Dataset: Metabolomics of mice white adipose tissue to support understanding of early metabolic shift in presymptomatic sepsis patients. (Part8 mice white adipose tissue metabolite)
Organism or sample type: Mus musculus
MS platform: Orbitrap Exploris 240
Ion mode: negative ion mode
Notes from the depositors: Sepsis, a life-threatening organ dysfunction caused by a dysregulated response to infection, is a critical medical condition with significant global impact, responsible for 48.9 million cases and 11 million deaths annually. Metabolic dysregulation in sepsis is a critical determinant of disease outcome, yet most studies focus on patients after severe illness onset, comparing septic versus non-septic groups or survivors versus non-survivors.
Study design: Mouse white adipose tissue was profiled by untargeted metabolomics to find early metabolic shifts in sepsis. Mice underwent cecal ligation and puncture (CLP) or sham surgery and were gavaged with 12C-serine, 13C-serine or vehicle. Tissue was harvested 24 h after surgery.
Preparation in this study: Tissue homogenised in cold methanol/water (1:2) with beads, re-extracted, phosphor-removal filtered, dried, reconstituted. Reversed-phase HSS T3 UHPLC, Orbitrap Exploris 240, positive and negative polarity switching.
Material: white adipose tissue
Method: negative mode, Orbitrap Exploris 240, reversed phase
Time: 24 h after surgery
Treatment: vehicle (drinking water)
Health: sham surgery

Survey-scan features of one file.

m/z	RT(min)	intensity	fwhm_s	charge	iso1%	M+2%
484.790	3.71	3.8e4	55	-	-	-
509.797	3.71	3.7e4	43	-	-	-
646.686	3.71	3.6e4	47	1	31	39
654.720	3.71	3.5e4	41	-	-	-
303.913	3.73	8.1e4	112	-	-	-
165.005	3.76	5.9e4	6	-	-	-
257.857	3.81	2.9e4	74	-	-	-
210.884	3.85	2.8e4	18	-	-	-
205.936	3.86	5.2e4	114	-	-	-
275.919	3.87	8.0e4	112	-	-	-
216.870	3.87	3.4e4	17	-	-	-
469.782	3.87	2.8e4	32	-	-	-
352.853	3.89	8.4e4	110	-	-	-
218.868	3.89	3.0e4	8	-	-	-
191.867	3.90	3.0e4	12	-	-	-
297.827	3.91	3.1e4	111	-	-	-
133.907	3.92	1.0e5	15	-	-	-
252.916	3.94	8.9e4	111	-	-	-
102.934	3.94	8.1e4	126	-	-	-
248.887	3.97	4.4e4	9	-	-	-
117.936	3.97	4.3e4	131	-	-	-
163.929	3.97	3.9e4	7	-	-	-
274.859	3.99	8.7e4	61	1	11	-
298.050	4.00	9.4e4	6	-	-	-
229.937	4.00	5.8e4	9	-	-	-
213.918	4.00	5.6e4	8	-	-	-
146.931	4.00	5.2e4	44	-	-	-
327.084	4.00	4.3e4	5	-	-	-
157.931	4.00	4.0e4	6	-	-	-
106.944	4.00	3.9e4	11	-	-	-
309.070	4.00	3.7e4	6	-	-	-
89.941	4.00	3.6e4	6	-	-	-
203.889	4.00	3.2e4	18	-	-	-
560.939	4.00	2.8e4	6	-	-	-
302.875	4.00	2.7e4	17	-	-	-
277.041	4.01	1.4e5	6	-	-	-
283.077	4.01	1.4e5	6	-	-	-
378.229	4.01	1.1e5	3	1	17	-
343.031	4.01	8.5e4	6	-	-	-
103.920	4.01	8.2e4	26	-	-	-
267.012	4.01	7.8e4	6	-	-	-
302.063	4.01	7.3e4	6	-	-	-
158.908	4.01	7.1e4	28	-	-	-
424.235	4.01	7.0e4	4	-	-	-
302.989	4.01	7.0e4	6	-	-	-
702.096	4.01	6.2e4	5	1	34	-
300.992	4.01	6.1e4	6	-	-	-
416.201	4.01	5.9e4	3	-	-	-
326.206	4.01	5.4e4	3	-	-	-
233.051	4.01	4.8e4	4	-	-	-
397.214	4.01	4.8e4	4	-	-	-
484.189	4.01	4.7e4	4	-	-	-
589.370	4.01	4.7e4	3	-	-	-
87.925	4.01	4.5e4	58	-	-	-
140.150	4.01	4.1e4	5	-	-	-
398.005	4.01	4.1e4	5	-	-	-
393.202	4.01	3.9e4	3	-	-	-
447.206	4.01	3.6e4	5	-	-	-
185.947	4.01	3.6e4	8	-	-	-
443.220	4.01	3.6e4	3	-	-	-
442.017	4.01	3.4e4	4	-	-	-
638.309	4.01	3.3e4	3	-	-	-
543.157	4.01	3.3e4	5	-	-	-
383.233	4.01	3.2e4	5	-	-	-
143.952	4.01	3.2e4	9	-	-	-
223.072	4.01	3.0e4	3	-	-	-
292.034	4.01	3.0e4	5	-	-	-
273.049	4.01	3.0e4	5	-	-	-
329.083	4.01	2.8e4	4	-	-	-
589.942	4.01	2.8e4	6	1	42	52
520.375	4.02	1.0e5	3	-	-	-
475.376	4.02	9.3e4	3	-	-	-
266.023	4.02	8.7e4	4	-	-	-
335.229	4.02	7.5e4	3	-	-	-
369.189	4.02	5.4e4	3	-	-	-
230.047	4.02	5.1e4	5	-	-	-
397.277	4.02	5.1e4	3	-	-	-
268.020	4.02	5.0e4	3	-	-	-
474.370	4.02	4.1e4	3	-	-	-
299.058	4.02	3.8e4	4	-	-	-
149.887	4.02	3.7e4	8	-	-	-
377.223	4.02	3.4e4	3	-	-	-
303.071	4.02	3.4e4	3	-	-	-
320.864	4.02	3.3e4	14	-	-	-
527.163	4.02	2.8e4	4	-	-	-
242.091	4.02	2.7e4	5	-	-	-
289.029	4.02	2.7e4	3	-	-	-
128.878	4.03	1.2e5	8	-	-	-
378.212	4.03	9.2e4	3	-	-	-
493.211	4.03	8.2e4	5	-	-	-
403.008	4.03	7.4e4	6	-	-	-
432.011	4.03	7.3e4	6	-	-	-
187.861	4.03	6.5e4	10	-	-	-
240.076	4.03	6.3e4	5	-	-	-
274.038	4.03	6.0e4	6	-	-	-
424.217	4.03	5.4e4	3	-	-	-
339.838	4.03	5.3e4	8	-	-	-
344.039	4.03	3.8e4	4	-	-	-
548.939	4.03	3.4e4	6	-	-	-
256.119	4.03	3.4e4	5	-	-	-
